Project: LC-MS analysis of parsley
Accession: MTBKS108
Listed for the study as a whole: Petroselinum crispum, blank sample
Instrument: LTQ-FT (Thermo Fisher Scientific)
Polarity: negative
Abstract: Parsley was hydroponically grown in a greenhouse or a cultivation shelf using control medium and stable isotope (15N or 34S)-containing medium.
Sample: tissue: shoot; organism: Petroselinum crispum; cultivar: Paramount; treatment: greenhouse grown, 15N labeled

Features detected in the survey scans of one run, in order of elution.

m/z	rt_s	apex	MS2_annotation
514.1436	3600	1.7e5
982.3084	3600	4.1e4
307.1188	3600	1.8e4
859.2567	3600	1.4e4
1115.2650	3618	3.1e5
985.2766	3618	1.0e4
648.2691	3638	5.3e4
586.1506	3638	3.3e4
564.1549	3638	3.2e4
619.2372	3638	8.0e3
513.6422	3677	1.9e4
933.3377	3695	3.0e4
441.2494	3695	2.6e4
487.2544	3695	1.5e4
535.1348	3695	1.3e4
1035.4845	3809	1.2e5
269.0458	3809	1.1e5	C15H9O5-
445.2360	3809	8.5e3
1006.4769	3846	5.2e4
795.2501	3846	4.6e4
661.2441	3846	7.1e3
703.1662	3865	1.0e5
659.1766	3865	2.0e4
617.1664	3883	2.9e4
535.2497	3939	1.9e4
481.2570	3958	1.7e4
1017.4757	3996	7.1e4
1035.4835	3996	2.7e4
817.4181	4015	9.5e3
803.4058	4034	5.5e4
849.4117	4034	3.4e4
867.4211	4034	1.8e4
1063.5165	4109	2.7e4
1064.5203	4165	1.4e4
687.3597	4184	1.1e4
641.3538	4184	8.3e3
613.3223	4203	6.7e4
659.3281	4203	1.5e4
280.9834	4203	1.1e4
325.1844	4203	1.1e4
677.3376	4203	1.0e4
445.2360	4222	9.7e3
289.1083	4259	1.6e4
923.3115	4297	1.0e5
1046.5093	4297	7.3e3
423.2517	4315	2.1e4
580.9638	4315	1.2e4
1045.5064	4353	1.3e4
721.3626	4407	1.7e5
850.0158	4407	9.7e3
251.0713	4424	2.9e6
539.3022	4424	7.9e3
719.3851	4478	8.4e3
475.2596	4497	1.4e5
905.3019	4516	2.2e4
490.1302	4535	1.3e4
641.3543	4553	1.2e5
492.1270	4553	1.2e4
784.4481	4553	9.5e3
786.4507	4553	6.8e3
724.3837	4572	5.5e4
687.3592	4572	3.7e4
705.3722	4572	1.4e4
563.3120	4591	1.7e5
653.3536	4628	6.7e3
505.2805	4647	8.7e4	C28H41O8-
723.3785	4666	2.8e4
883.4308	4684	1.0e4
279.2332	4703	6.6e4
545.2607	4703	7.9e3
539.3118	4722	8.9e3
330.9800	4759	1.9e4
477.2753	4778	6.9e5
279.2332	4778	4.8e4
483.2731	4778	3.3e4	LPG 16:0, C22H45O9P [M-H]-
476.2787	4778	2.4e4
853.4204	4796	4.4e4
485.2825	4853	1.0e5
559.3125	4872	3.5e5
699.3805	4872	8.6e4
739.5035	4872	8.1e3
453.2735	4909	1.9e4
555.2987	4909	8.7e3
565.3275	4928	7.3e5
505.3064	4928	8.3e4
564.3304	4928	2.7e4
709.2288	4947	1.0e5
783.4118	4947	3.7e4
339.2001	4947	1.8e4
311.1691	4947	1.5e4
431.2438	4984	1.5e6	C25H35O6-
453.2250	4984	2.4e4
469.1989	4984	1.8e4
285.2075	4984	1.5e4
693.3869	4984	1.2e4
531.1691	4984	1.2e4
370.2150	5002	3.5e4
453.2750	5021	5.5e5
255.2332	5021	3.2e4
825.5410	5058	6.1e4
695.4030	5077	4.4e4
340.2045	5077	9.2e3
831.5037	5077	8.4e3
737.4128	5077	6.9e3
541.3282	5096	2.0e4
826.5453	5114	3.0e4
887.4655	5114	2.0e4
479.2914	5152	4.5e4
875.4646	5152	1.3e4
693.3870	5152	8.1e3
515.3227	5171	2.4e4
279.2334	5171	1.3e4
681.3850	5190	4.9e4
727.3902	5190	8.2e3
521.2652	5209	3.7e4
433.2363	5209	9.7e3
541.3277	5227	1.1e6
481.3071	5227	1.2e5
630.9609	5227	1.7e4
255.2331	5227	7.0e3
311.1688	5246	1.1e4
635.1614	5246	1.0e4
784.4487	5246	8.6e3
457.2598	5246	7.1e3
567.3435	5266	4.7e4
721.4172	5322	1.2e4
459.2755	5379	3.0e4
785.4332	5379	2.9e4
567.3435	5397	7.6e4
507.3223	5397	1.1e4
483.2733	5416	3.4e4	LPG 16:0, C22H45O9P [M-H]-
380.9769	5416	2.0e4
593.2736	5416	1.1e4
947.5242	5454	9.8e3
769.4387	5511	9.7e3
915.4949	5530	1.5e5
869.4901	5530	1.2e5
730.9542	5530	1.1e4
905.4676	5530	1.1e4
933.4975	5530	9.8e3
723.4318	5530	8.4e3
665.3908	5549	1.0e4
795.3763	5605	9.2e3
873.5289	5624	9.7e3
757.4374	5643	7.9e4
741.4699	5662	3.9e4
679.4063	5719	8.1e5
725.4128	5719	7.2e5
715.3831	5719	7.5e4
249.1865	5719	2.1e4
211.1344	5719	1.7e4
691.4068	5757	5.3e4
813.4634	5776	1.0e4
651.4013	5794	1.4e4
917.5114	5794	1.3e4
871.5083	5794	9.9e3
326.2255	5851	2.3e4
845.4832	5870	6.4e4
661.4214	5870	1.7e4
867.4651	5870	7.4e3
883.4384	5870	7.3e3
823.4858	5888	2.0e4
777.4780	5888	1.4e4
325.1846	5888	1.3e4
745.4907	5888	7.1e3
279.2334	5907	1.9e4
311.1690	5926	7.7e3
919.5205	5963	1.9e5
681.4218	5963	9.2e4
661.4111	5963	2.2e4
727.4276	5982	5.1e4
775.4621	6000	9.8e3
447.2520	6019	6.6e4
467.2316	6019	1.0e4
599.4136	6019	8.1e3
707.4381	6037	3.0e5
677.4065	6037	5.3e4
649.1411	6037	4.1e4
341.1092	6037	2.1e4
894.9443	6037	1.2e4
794.9488	6037	1.1e4
811.4657	6037	1.1e4
181.0720	6037	6.9e3
709.4815	6056	8.6e4	C40H71O8P [M-H]-
743.4849	6056	4.0e4
994.9401	6056	2.2e4
563.1415	6056	2.1e4
445.2390	6056	1.1e4
683.4639	6056	9.2e3
517.2610	6056	9.0e3
387.1143	6056	6.9e3
685.4818	6074	5.7e4
271.2285	6074	1.9e4
339.2000	6074	1.6e4
807.4904	6092	1.7e5
804.5071	6092	2.0e4
397.3329	6092	7.6e3
511.4002	6092	7.5e3
407.2658	6111	7.3e4
453.2714	6111	7.0e4
519.3370	6111	3.2e4
963.6275	6111	2.7e4
477.3262	6111	1.8e4
463.2739	6111	1.6e4
1088.7953	6111	1.4e4
409.3321	6111	1.3e4
299.2598	6111	1.3e4
505.3754	6111	1.2e4
297.2439	6111	8.7e3
439.2856	6111	8.2e3
583.3507	6111	7.8e3
315.2549	6111	6.8e3
513.3049	6111	6.6e3
443.2428	6130	2.1e4
467.3746	6148	1.5e4
573.3251	6148	1.5e4
742.5089	6166	2.6e4
678.5532	6166	2.2e4
679.5487	6166	2.0e4
537.4867	6166	9.1e3
993.8363	6166	8.1e3
464.2762	6166	7.4e3
687.5789	6185	1.0e5
953.8600	6185	3.8e4
429.2139	6185	2.8e4
680.9575	6185	2.5e4
744.9538	6185	2.5e4
411.3484	6185	2.5e4
761.5954	6185	1.8e4
715.5931	6185	1.8e4
597.3129	6185	8.1e3
530.9677	6185	7.1e3
1083.8254	6185	7.0e3
694.9550	6185	6.8e3
1000.8654	6203	1.2e5
430.9741	6203	4.5e4
565.3420	6203	1.0e4
495.3458	6203	8.9e3
765.5582	6203	8.4e3
408.2683	6221	1.8e4
1094.9302	6221	1.2e4
661.4116	6240	7.0e4
520.3394	6240	1.3e4
439.3797	6240	8.1e3
694.9624	6240	7.3e3
1044.9336	6260	1.8e4
321.2116	6260	1.0e4
999.8624	6278	1.5e5
944.9416	6278	1.3e4
704.5694	6278	1.1e4
780.9514	6278	8.7e3
601.3494	6278	6.8e3
